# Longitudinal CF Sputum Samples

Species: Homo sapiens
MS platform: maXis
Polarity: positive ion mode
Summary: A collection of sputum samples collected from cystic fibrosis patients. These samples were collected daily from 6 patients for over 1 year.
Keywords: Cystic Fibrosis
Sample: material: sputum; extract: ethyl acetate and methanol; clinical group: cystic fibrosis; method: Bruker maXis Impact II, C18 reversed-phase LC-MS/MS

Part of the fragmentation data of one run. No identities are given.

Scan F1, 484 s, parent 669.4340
S [>20%]: 138.0549 168.0646 186.0757 204.0881 264.2683 265.2681 366.1499 612.5992 630.6128
M [5-20%]: 98.0641 123.0826 139.0177 140.0830 144.0668 163.0350 169.0720 171.0740 204.1260 205.0957 247.2406 252.2690 269.0986 269.1259 279.1293 282.2778 313.1597 337.1758 359.2221 428.2463 514.2610 613.6100 631.6170 632.6192 633.6264 666.4470 667.4105

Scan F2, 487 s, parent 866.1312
S [>20%]: 602.5248 603.5361 604.5327 605.5513 606.5506 866.1326
M [5-20%]: 157.0821 184.0725 267.2692 341.3076 366.1344 368.1469 445.2018 458.2422 485.2868 505.4608 520.5101 521.5226 550.2767 559.3052 580.3183 585.2383 589.5035 597.3583 601.5109 607.5652 652.1172 723.6796 746.5640 746.6093 747.6213 816.7737 844.6115 846.3999 858.5649 862.5328

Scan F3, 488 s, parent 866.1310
S [>20%]: 184.0717 603.5320 604.5335 605.5488 606.5459 866.1327
M [5-20%]: 113.0600 231.1643 264.2669 265.1487 339.2898 366.1325 520.5069 521.4969 539.5336 560.2451 602.5214 607.5528 706.0776 722.6719 746.6019 798.0716 844.5742 845.6082 860.7836 863.4532 864.5578
W [<5%]: 111.0800 137.1340 215.1338 367.1434 448.3538 540.5284 589.5392 601.7987 611.5399

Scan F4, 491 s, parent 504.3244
S [>20%]: 319.1064 375.1722
M [5-20%]: 320.1087 376.1748 431.2319 432.2350 487.2852 488.3176
W [<5%]: 165.1164 203.1812 263.0520 410.9398

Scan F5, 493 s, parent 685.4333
S [>20%]: 685.4344
W [<5%]: 120.0988 131.0840 133.0234 139.0605 167.1313 179.1422 184.0485 184.0739 196.0571 204.0911 209.0730 230.0328 264.2661 305.1481 339.2907 341.3230 363.2047 367.2139 424.8253 454.2524 496.2761 497.3220 505.8588 509.2708 510.2758 520.4960 552.3419 554.3326 575.5870 603.4601 608.3913 609.3959 611.4486 665.4612 683.3652

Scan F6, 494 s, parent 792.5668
S [>20%]: 184.0727 605.5486 606.5516
M [5-20%]: 185.0759 352.2821 604.5359 607.5566
W [<5%]: 186.0761 265.2505 267.2686 339.2846 341.3029 603.5292 735.5255 788.6157

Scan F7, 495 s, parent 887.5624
S [>20%]: 184.0722 283.0165 341.3011 627.5294 628.5375 629.5475 630.5522
M [5-20%]: 137.1329 147.1158 284.0190 339.2925 342.3056 625.5196 626.5206 631.5565 885.7508
W [<5%]: 106.0736 155.0101 161.1336 185.1299 186.0759 203.1833 233.1241 264.2577 267.2655 268.2747 325.0063 339.2563 399.3161 531.2557 552.2353 607.5732 742.5687 866.6991 883.7546 884.7252

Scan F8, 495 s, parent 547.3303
S [>20%]: 375.1710 376.1722
M [5-20%]: 263.0475 319.1057 320.1110 431.2288 432.2297 433.2364 488.2910 545.4141
W [<5%]: 103.0519 105.0688 109.1044 119.0833 123.0413 123.1229 125.0202 126.0943 135.0780 157.0862 189.1237 207.1739 234.0888 237.1148 265.1445 306.1733 319.1686 349.1612 377.1790 471.3615 487.3002 490.3885 509.2773

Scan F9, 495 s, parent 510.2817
S [>20%]: 453.2154 510.2830
M [5-20%]: 86.0977 104.1063 109.0624 127.0356 181.0872 184.0738 184.0989 186.0791 207.1329 209.0730 213.1782 221.1238 236.1088 251.1267 269.0078 295.3117 327.2875 339.2899 353.3626 364.2344 367.3265 396.2139 423.2038 428.3371 431.2972 453.2548 454.2332 477.1114 477.2484

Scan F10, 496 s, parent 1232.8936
S [>20%]: 366.1396 367.1402 746.6052 747.6051
M [5-20%]: 168.0659 169.0656 184.0710 204.0858 368.1411 369.1414 502.4943 520.5045 528.1920 690.2426 742.5692 743.5767 744.5907 745.5908 748.6121 845.6121
W [<5%]: 205.0865 313.1195 530.2159 540.5598 682.5445 692.2730 706.5791 720.5897 726.4712 749.6124 768.5865 770.5862 772.6277 786.6115 846.6352 928.7267

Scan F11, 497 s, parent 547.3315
S [>20%]: 319.1083 375.1709 376.1743 431.2335
M [5-20%]: 184.0717 208.1167 320.1267 337.1182 487.2915
W [<5%]: 101.0576 109.0647 139.0824 151.0730 155.0672 164.0796 191.1167 209.0820 209.1511 240.1324 263.0469 264.0523 276.9629 283.1585 318.2186 319.1573 319.2021 323.0984 375.4353 415.1635 419.3185 432.2351 451.2477 509.2737

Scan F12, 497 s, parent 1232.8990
S [>20%]: 366.1373 367.1419 746.5989 747.6070
M [5-20%]: 168.0678 184.0720 204.0856 205.0861 368.1412 520.5016 521.5140 528.1877 743.5630 748.6095 760.5902
W [<5%]: 97.0493 185.0638 690.2414 720.5842 720.6407 742.5858 747.5158 749.5412 749.6331 768.5696 772.6045 786.6021 796.6291 810.5886 845.6205 904.7361

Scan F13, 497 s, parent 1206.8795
S [>20%]: 184.0733 720.5955 721.5930
M [5-20%]: 168.0690 185.0806 389.3069 393.2952 416.3061 504.3109 546.3998 562.5507 605.5486 605.8956 659.2350 696.0331 718.5847 721.0280 721.9023 722.6000 724.5193 742.6157 746.6101 750.5451 756.5450 759.6079 761.6237 766.5504 768.5807 769.6155 774.6478 783.5922 785.5833 786.5932 788.5511 794.5965 808.5882

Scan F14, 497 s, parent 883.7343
S [>20%]: 184.0724 627.5317
M [5-20%]: 185.0755 283.0204 339.2887 341.3044 625.5160 880.7122 883.7270
W [<5%]: 603.5244 605.5501 881.7015

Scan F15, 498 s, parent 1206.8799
S [>20%]: 184.0731 720.5889 721.5948
M [5-20%]: 605.5442 723.6187 742.5826 746.6127 748.6094 761.5929 772.6160 773.6120 786.6213 833.0814 838.6801 908.9082
W [<5%]: 185.0703 185.1146 366.1309 371.2264 434.2968 461.1496 542.2581 542.3666 577.4918 644.5961 725.5380 743.8432 762.5959 762.6418 768.5714 769.6243 788.5974 790.5740 796.6508 848.6178 853.3943

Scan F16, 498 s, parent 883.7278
S [>20%]: 184.0735
M [5-20%]: 185.0755 283.0200 341.3089 625.5237 627.5301 880.7106 881.7154

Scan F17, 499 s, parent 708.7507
S [>20%]: 184.0712 564.5424 565.5574 706.5720
M [5-20%]: 101.0601 123.0779 135.1145 155.1389 185.0694 204.0866 211.0921 212.0373 219.1152 237.1153 265.1377 309.1313 314.2688 324.1475 328.2832 329.1550 341.3008 382.2675 384.2805 403.3204 468.3304 468.3850 538.2687 566.5538 574.3284 618.3890 703.7288 705.8960 706.3914 708.7421
W [<5%]: 264.2802 487.2845

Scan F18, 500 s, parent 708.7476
S [>20%]: 184.0724 706.5720
M [5-20%]: 86.0975 113.1304 127.0800 185.0765 253.1150 268.2241 280.1659 340.2864 363.1799 382.2753 563.5397 564.5383 565.5451 566.5474 708.7451
W [<5%]: 123.1173 129.0985 200.1366 210.1937 237.1884 239.0892 307.1884 327.1521 339.2861 371.2654 381.2755 383.2670 397.2742 401.2120 401.2989 481.2394 487.2910 539.2811 612.5475

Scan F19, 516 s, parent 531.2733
S [>20%]: 119.0862
M [5-20%]: 120.0867 123.1251 133.0640 263.1252
W [<5%]: 91.0526 93.0661 111.0809 113.0588 126.9823 133.0970 137.0522 140.0656 171.1429 175.1401 199.1089 203.1071 205.0861 213.1556 214.0904 216.9930 253.0993 443.3422 529.3100

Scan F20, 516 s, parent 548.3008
S [>20%]: 119.0842 263.1269
M [5-20%]: 91.0530 120.0881 133.0658 135.0789
W [<5%]: 107.0872 157.1016 177.0882 264.1382 265.1367

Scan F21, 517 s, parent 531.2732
S [>20%]: 119.0845 133.0667
M [5-20%]: 107.0832 120.0906 123.1125 129.0596 134.0709 145.0625 153.1137 157.1007 185.0797 197.1129 203.0693 209.1671 229.0627 263.1257 296.1213 311.2990 315.1330
W [<5%]: 118.0896 134.1003 137.0547 144.0668 180.9926 191.0650 210.0804 275.1699 275.2329 296.1618 320.1246 335.2356 357.2379 427.2662 428.2162 446.2129 517.2860

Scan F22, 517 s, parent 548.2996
S [>20%]: 119.0857 263.1277
M [5-20%]: 107.0841 120.0893 133.0631 134.0676 184.0789 199.1049 531.2670
W [<5%]: 135.0841 142.0811 143.0870 177.0935 191.1444 249.1566 280.1268 396.4341 453.9756

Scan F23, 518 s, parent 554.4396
S [>20%]: 283.2623 340.3193 341.3236
M [5-20%]: 102.0919 123.1174 284.2649 300.2910 366.3342 554.4442
W [<5%]: 115.0370 342.3242 367.3416

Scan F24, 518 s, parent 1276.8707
S [>20%]: 184.0715 746.6050 747.6045
M [5-20%]: 742.5740 748.6107
W [<5%]: 720.5851 743.5825 749.6210 788.6067

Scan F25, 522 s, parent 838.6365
S [>20%]: 184.0724
M [5-20%]: 185.0742 361.2681 362.2752 652.6019 653.5629 653.6039 654.5551 655.5637 656.5632 835.6661
W [<5%]: 119.0871 146.9850 339.2860 389.3049 776.6081 778.5258 836.6145

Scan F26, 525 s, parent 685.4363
S [>20%]: 184.0711 685.4304
M [5-20%]: 124.9987 265.2703
W [<5%]: 129.1012 153.1240 168.0709 181.0830 186.0831 201.1210 219.1558 223.1703 252.2453 254.1840 292.3030 303.2308 309.1332 311.1818 311.2881 339.2784 340.1738 354.1676 355.2311 363.1638 381.1927 383.1309 472.3747 554.3341 608.4156

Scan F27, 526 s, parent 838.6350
S [>20%]: 184.0724
M [5-20%]: 185.0758 361.2704 362.2729 389.3073 652.5939 653.5441 654.5458 655.5610 694.6365 776.5930 835.6713 836.6522 838.6251
W [<5%]: 104.1085 146.9818 363.2894 364.2815 474.3698 475.3712 651.5382 654.6176 656.5697 657.5754 708.7831 720.5799 777.5964 778.5582 834.6914

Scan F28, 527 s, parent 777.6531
S [>20%]: 184.0733 774.6339 775.6371
M [5-20%]: 185.0758 361.2749 385.2745 387.2880 389.3038 392.2919 639.5720 773.6211
W [<5%]: 418.3070 633.5811 637.5587 640.5740 774.5463 777.6518

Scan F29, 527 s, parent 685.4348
S [>20%]: 184.0732 685.4356
M [5-20%]: 553.3326
W [<5%]: 99.0799 104.1097 105.0685 115.0732 121.0992 138.0600 167.0644 177.1122 194.1319 207.0980 209.1284 211.1748 234.0962 235.1302 253.1366 265.2669 293.0928 313.2903 367.3290 424.2156 427.2299 439.1916 457.2041 497.2635 552.3320 585.5151 608.3953 609.3929 609.5618 610.3019 645.5262 665.4431 671.4221

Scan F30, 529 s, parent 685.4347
S [>20%]: 184.0725 685.4362
M [5-20%]: 252.2681 424.2750 427.1819 448.3026 609.4002 668.4020
W [<5%]: 118.0312 132.0984 139.1092 157.1325 185.1294 214.1435 221.1304 231.0897 249.1454 255.1196 309.1512 335.1515 337.1313 354.3410 364.2479 371.1755 375.2919 399.2086 402.2381 420.0577 449.3946 495.2741 496.2682 552.3199 558.2809 610.4042 626.3765 627.3582

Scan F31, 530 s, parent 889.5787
S [>20%]: 184.0750 283.0175 341.3062 627.5370 628.5396 629.5506 630.5616
M [5-20%]: 91.0532 121.0602 141.0498 159.1107 179.1077 179.1499 185.0742 195.1382 205.1987 223.1334 251.0701 339.2949 360.1698 368.3426 409.1759 466.3590 503.3918 568.5767 569.5532 593.3886 605.5510 607.5547 626.5208 631.5601 632.5644 701.4535 825.5684 852.6438 887.5448

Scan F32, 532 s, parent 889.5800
S [>20%]: 184.0729 341.3021 627.5300 628.5353 629.5527 630.5541 631.5591
M [5-20%]: 81.0714 125.0968 135.1103 155.0127 161.1332 179.1730 185.0896 189.1656 251.1287 283.0206 289.2476 325.3048 342.3090 361.2744 379.1621 396.3089 605.5290 632.5630 668.1500 683.4990 885.7396 886.7740
W [<5%]: 242.1158 269.2290 475.3807 619.3499 705.6021 855.6716 887.4964

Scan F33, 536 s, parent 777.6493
S [>20%]: 184.0728 774.6347 775.6399
M [5-20%]: 185.0758 361.2751 385.2728 387.2867 389.3048 773.6260
W [<5%]: 392.2920 637.5516 639.5649

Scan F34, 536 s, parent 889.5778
S [>20%]: 184.0738 283.0182 341.3002 627.5278 628.5377 629.5483 630.5488
M [5-20%]: 123.0872 165.1090 185.0621 185.1641 189.1696 205.1939 216.1770 229.1408 267.2669 295.1518 299.1108 313.1545 325.1717 341.3372 342.3095 345.2727 351.1935 575.4861 605.5433 606.5439 625.5039 630.2383 631.5601 632.5684 743.5735 777.5645 886.5697 886.7675 887.6069

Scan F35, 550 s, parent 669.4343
S [>20%]: 138.0544 184.0722 264.2647
M [5-20%]: 113.1306 123.0395 139.0560 141.0923 165.1591 168.0659 181.0845 201.1131 204.0916 224.2426 250.1503 265.2716 277.1404 281.1681 327.1815 352.2515 360.2143 361.2669 366.1379 391.3211 393.2638 415.1819 447.2321 583.4208 612.5927 628.6152 630.6140 666.5565
W [<5%]: 187.0808 206.0865 336.1571 351.1679 616.6288

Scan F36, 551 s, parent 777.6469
S [>20%]: 184.0728 774.6336 775.6371
M [5-20%]: 185.0754 361.2728 389.3037 392.2908 773.6210
W [<5%]: 385.2718 387.2856 639.5703

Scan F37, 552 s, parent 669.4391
S [>20%]: 138.0559 184.0738 204.0857 264.2701
M [5-20%]: 144.0616 149.1384 168.0671 175.1074 175.1496 181.0797 186.0685 195.0634 240.2256 251.0873 253.0938 267.1274 269.2214 282.2793 283.2598 303.2624 307.1154 311.1340 313.1369 323.1534 351.1552 354.2063 381.1860 381.3532 393.1530 437.2247 440.1876 460.3206 519.4374 612.6030 614.6217 667.3457

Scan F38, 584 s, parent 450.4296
S [>20%]: 102.0896 311.2931 368.3510
M [5-20%]: 99.0790 103.0970 121.0977 129.0623 133.0943 184.0741 265.1676 292.3078 312.2997 369.3568 369.4292
W [<5%]: 125.0646 135.1165 168.1105 205.0958 230.0029 306.8656 335.1450 335.1885 345.2447 363.1642 370.3643

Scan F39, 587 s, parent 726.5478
S [>20%]: 337.2729 338.2757 339.2873 542.4915 543.4921 666.4833 667.4836 726.5568
M [5-20%]: 146.9817 184.0743 185.0765 265.2475 307.2978 340.2942 363.2903 390.2761 391.2788 392.2917 585.5248 586.5230 587.5350 589.5506 668.4880
W [<5%]: 95.0872 109.1028 149.1282 155.0081 186.0781 247.2409 294.3112 464.3129 544.4962

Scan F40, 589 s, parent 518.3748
S [>20%]: 305.1292 361.1897 417.2550
M [5-20%]: 116.0735 132.0993 172.0808 184.0716 249.1159 305.0789 305.2536 306.1294 309.2590 350.3824 362.1976 362.2407 363.2002 418.2559 473.3157 474.3100 516.3893
W [<5%]: 222.1152 229.1558 231.0969 335.2079 364.0988 386.1758
